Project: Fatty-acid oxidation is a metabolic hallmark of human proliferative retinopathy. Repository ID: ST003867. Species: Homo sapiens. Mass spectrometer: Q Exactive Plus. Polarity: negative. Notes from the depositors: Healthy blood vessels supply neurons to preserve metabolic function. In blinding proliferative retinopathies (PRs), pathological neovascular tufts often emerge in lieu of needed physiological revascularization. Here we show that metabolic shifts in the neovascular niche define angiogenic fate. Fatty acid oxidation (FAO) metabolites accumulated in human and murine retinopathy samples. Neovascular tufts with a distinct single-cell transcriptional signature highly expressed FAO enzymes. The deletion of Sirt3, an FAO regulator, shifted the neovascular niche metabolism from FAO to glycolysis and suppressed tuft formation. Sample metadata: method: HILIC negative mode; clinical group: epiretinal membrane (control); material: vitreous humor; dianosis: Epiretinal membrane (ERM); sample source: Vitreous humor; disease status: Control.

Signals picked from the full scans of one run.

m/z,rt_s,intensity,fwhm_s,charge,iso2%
267.036,137,6.6e5,28,-,-
249.038,137,2.7e5,17,-,-
155.947,137,3.3e5,25,-,-
312.988,137,1.6e5,11,-,-
274.060,138,3.5e5,23,-,-
383.120,138,2.5e5,17,-,-
246.995,138,1.9e5,27,-,-
119.017,138,1.0e6,4,-,-
212.062,138,2.4e5,10,-,-
85.029,138,2.0e5,6,-,-
174.962,138,1.9e5,22,-,-
271.031,138,1.5e5,14,-,-
233.924,138,1.5e5,9,-,-
88.040,139,5.8e5,3,-,-
116.929,139,1.4e5,14,-,-
188.971,139,6.8e5,27,-,-
119.035,139,5.5e5,5,-,-
175.036,139,3.6e5,4,-,-
246.940,139,5.1e5,24,-,-
90.986,139,9.2e5,19,-,-
260.956,139,1.4e5,11,-,-
119.017,140,1.2e6,5,-,-
88.040,140,9.1e5,1,-,-
123.012,140,8.3e5,1,-,-
397.136,140,1.5e5,15,1,-
253.021,140,1.6e6,27,-,-
232.925,140,8.9e5,23,-,-
196.994,140,4.4e5,27,-,-
71.014,140,4.4e5,10,-,-
286.047,141,1.9e5,11,-,-
141.001,141,1.8e5,4,-,-
173.958,141,1.1e6,25,-,-
100.934,141,9.1e5,4,-,-
187.973,141,1.0e6,27,-,-
175.036,141,3.5e5,4,-,-
76.970,142,1.8e6,13,-,-
212.067,142,8.7e5,8,-,-
123.012,142,8.0e5,17,-,-
287.044,142,2.1e5,24,-,-
129.019,142,2.3e5,4,-,-
262.231,142,1.5e5,25,-,-
130.062,143,9.3e5,3,-,-
101.024,143,6.2e5,6,-,-
109.996,143,2.8e5,30,-,-
136.991,143,1.6e5,12,-,-
132.996,143,1.5e5,14,-,-
76.970,144,1.5e6,2,-,-
129.019,144,1.8e5,3,-,-
131.091,144,1.7e6,1,-,-
127.001,144,7.3e5,3,-,-
232.979,144,4.4e5,24,-,-
95.980,144,2.2e5,23,-,-
188.978,144,1.7e5,17,-,-
255.017,144,1.5e5,3,-,-
175.036,145,3.5e5,8,-,-
130.082,145,2.2e5,2,-,-
241.082,145,1.7e5,10,-,-
254.020,145,1.6e5,2,-,-
239.023,145,3.3e5,11,-,-
85.030,145,1.4e5,4,-,-
221.012,145,7.1e5,12,-,-
359.120,145,2.1e5,8,-,-
156.013,146,1.2e6,44,1,3
127.001,146,8.3e5,2,-,-
225.062,146,6.4e5,10,-,-
181.060,146,3.3e5,9,-,-
143.035,146,2.6e5,4,-,-
141.020,146,2.4e5,1,-,-
174.955,146,7.7e5,25,-,-
121.030,146,2.8e5,21,-,-
76.970,146,1.7e6,7,-,-
100.934,146,9.8e5,22,-,-
160.912,147,3.6e5,38,-,-
318.068,147,2.8e5,7,-,-
156.944,147,2.1e5,18,-,-
212.090,147,1.4e6,11,-,-
173.009,147,1.7e5,11,-,-
198.075,147,1.6e5,6,-,-
283.164,147,1.5e5,2,-,-
304.053,148,3.8e5,6,-,-
184.096,148,1.8e5,11,-,-
356.175,148,8.6e5,9,1,-
249.977,148,3.1e5,44,-,-
261.059,148,2.8e5,13,-,-
342.159,149,1.4e6,9,1,-
283.139,149,2.9e5,8,-,-
175.037,149,3.3e5,8,-,-
283.114,149,5.6e5,7,-,-
152.044,149,3.0e5,12,-,-
213.094,149,1.7e5,3,-,-
214.079,150,3.1e5,15,-,-
179.049,151,1.7e5,3,-,-
201.026,151,2.1e5,33,-,-
215.040,151,1.8e5,9,-,-
142.020,151,1.0e6,5,-,-
212.067,152,1.2e6,6,-,-
71.014,152,2.1e5,3,-,-
127.001,152,1.2e6,4,-,-
202.987,152,1.8e5,28,-,-
112.052,152,1.6e5,10,-,-
175.050,152,3.4e5,11,-,-
76.970,153,1.4e6,8,-,-
119.017,153,1.3e6,25,1,-
351.094,153,4.9e5,24,-,-
514.303,153,2.6e5,11,-,-
397.136,153,1.7e5,7,-,-
105.989,153,1.5e5,8,-,-
212.067,153,1.1e6,2,-,-
177.047,153,4.5e5,30,-,-
293.176,153,1.8e5,6,-,-
141.001,153,1.6e5,1,-,-
178.044,153,1.4e5,5,-,-
116.072,154,5.6e5,2,-,-
175.036,154,4.0e5,7,-,-
205.054,154,3.0e5,33,-,-
207.059,154,1.5e5,6,-,-
301.096,154,1.5e5,4,-,-
365.110,154,2.9e5,25,-,-
202.054,154,2.1e5,9,-,-
146.966,154,3.3e5,6,-,-
157.033,154,2.6e5,30,-,-
220.119,154,1.8e5,7,-,-
113.022,155,1.1e6,6,-,-
195.051,155,3.4e5,40,-,-
316.117,155,2.0e5,10,-,-
117.001,155,1.9e5,14,-,-
141.011,155,3.6e5,3,-,-
177.040,155,1.8e6,38,-,-
390.255,155,3.4e5,11,-,-
125.018,155,2.8e5,8,-,-
201.989,155,2.4e5,7,-,-
71.014,155,2.3e5,3,-,-
247.062,155,2.1e5,4,-,-
137.036,155,2.0e5,23,-,-
211.010,156,2.8e5,28,-,-
207.059,156,1.6e5,11,-,-
233.047,156,2.9e5,4,-,-
158.912,156,3.8e5,42,-,-
120.425,156,1.6e5,6,-,-
167.378,156,1.5e5,6,-,-
141.009,156,1.4e5,5,-,-
121.030,157,2.5e5,11,-,-
291.102,157,2.2e5,21,-,-
459.313,157,2.0e5,10,-,-
416.270,157,3.5e5,15,1,-
334.144,157,2.3e5,11,-,-
212.061,157,2.0e5,7,-,-
176.984,157,5.9e5,16,-,-
178.088,157,2.2e5,20,-,-
461.291,157,1.7e5,2,-,-
220.065,157,3.0e5,23,-,-
493.318,157,2.8e5,7,-,-
141.011,158,6.0e5,4,-,-
272.089,158,2.4e5,3,-,-
136.991,158,1.8e5,4,-,-
85.027,158,1.7e5,5,-,-
227.202,158,1.6e5,12,-,-
257.070,158,1.0e6,7,1,-
475.307,158,2.4e5,5,-,-
115.921,159,1.8e5,3,-,-
117.075,159,1.7e6,2,-,-
314.105,159,1.8e5,4,-,-
76.970,159,6.7e5,3,-,-
212.061,159,2.1e5,3,-,-
256.236,160,2.5e5,3,-,-
432.265,160,2.5e5,10,-,-
243.031,160,2.2e5,5,-,-
138.020,160,2.0e5,27,-,-
480.287,160,1.8e5,5,-,-
471.297,160,1.5e5,4,-,-
99.006,160,1.5e6,6,-,-
296.135,160,2.9e5,6,-,-
582.403,160,2.7e5,4,-,-
113.024,160,2.3e5,3,-,-
523.328,160,1.5e5,5,-,-
328.144,160,1.4e6,7,1,-
213.075,160,4.1e5,6,-,-
356.175,160,3.2e5,4,-,-
100.497,160,2.8e5,8,-,-
343.163,160,2.5e5,5,-,-
435.276,160,2.1e5,9,-,-
420.265,160,1.8e5,6,-,-
191.000,160,1.4e5,6,-,-
112.986,161,4.0e5,8,-,-
289.073,161,1.8e5,12,-,-
535.328,161,1.5e5,2,-,-
141.011,161,1.0e6,4,-,-
197.068,161,7.7e5,6,-,-
201.049,161,4.6e5,5,-,-
156.064,161,3.7e5,4,-,-
568.387,161,3.3e5,5,1,-
434.300,161,2.9e5,9,-,-
551.359,161,2.7e5,8,-,-
197.037,161,2.5e5,4,-,-
542.370,161,2.2e5,4,-,-
306.149,161,1.8e5,10,-,-
406.250,161,1.7e5,9,-,-
281.081,161,1.5e5,4,-,-
342.159,161,1.7e6,6,-,-
170.080,161,1.4e6,4,1,-
